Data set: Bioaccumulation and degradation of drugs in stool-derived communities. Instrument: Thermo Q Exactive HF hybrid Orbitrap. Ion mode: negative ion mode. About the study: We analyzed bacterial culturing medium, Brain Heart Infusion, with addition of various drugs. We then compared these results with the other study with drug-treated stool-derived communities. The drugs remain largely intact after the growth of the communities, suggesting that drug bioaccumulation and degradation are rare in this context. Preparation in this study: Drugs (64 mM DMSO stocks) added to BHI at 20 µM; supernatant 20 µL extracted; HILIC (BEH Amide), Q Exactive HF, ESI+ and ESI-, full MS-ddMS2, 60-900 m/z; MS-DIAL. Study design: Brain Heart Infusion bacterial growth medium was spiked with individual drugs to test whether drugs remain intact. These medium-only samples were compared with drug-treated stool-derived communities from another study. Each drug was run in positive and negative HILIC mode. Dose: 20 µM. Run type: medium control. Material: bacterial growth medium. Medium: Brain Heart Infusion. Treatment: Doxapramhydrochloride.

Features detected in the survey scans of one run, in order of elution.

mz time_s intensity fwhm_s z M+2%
414.284 181 1.7e5 3 - -
386.277 181 1.7e5 4 - -
335.157 181 6.9e5 3 1 -
269.089 181 6.5e5 3 1 -
324.529 181 5.9e5 2 - -
191.009 181 2.9e5 9 - -
161.093 181 2.7e5 2 - -
303.168 181 2.6e5 3 - -
652.344 181 2.4e5 3 - -
359.169 181 2.4e5 3 - -
513.124 181 1.9e5 2 - -
473.092 181 1.6e5 3 - -
228.063 181 1.5e5 2 - -
477.148 181 1.4e5 3 - -
301.163 182 6.7e5 2 1 -
260.137 182 5.6e5 2 - -
273.157 182 5.3e5 3 1 -
203.103 182 4.0e5 3 - -
569.684 182 1.8e5 3 2 -
620.217 182 1.4e5 2 - -
650.066 182 1.3e5 2 - -
395.241 182 4.9e5 3 1 -
184.001 182 3.0e5 2 - -
616.295 182 1.9e5 2 - -
487.210 182 1.4e5 3 2 -
405.127 182 1.4e5 5 - -
402.200 183 9.2e5 2 1 -
259.141 183 8.7e5 3 1 -
333.060 183 8.5e5 2 - -
288.132 183 5.5e5 2 - -
361.173 183 3.9e5 2 1 -
589.280 183 3.4e5 3 2 -
287.148 183 2.1e5 3 - -
333.178 183 1.7e5 3 - -
352.107 183 1.4e5 2 2 -
319.037 183 1.3e5 2 - -
621.201 183 5.4e5 2 1 -
89.024 183 5.3e5 3 - -
515.320 183 4.5e5 2 1 -
389.167 183 3.1e5 2 1 -
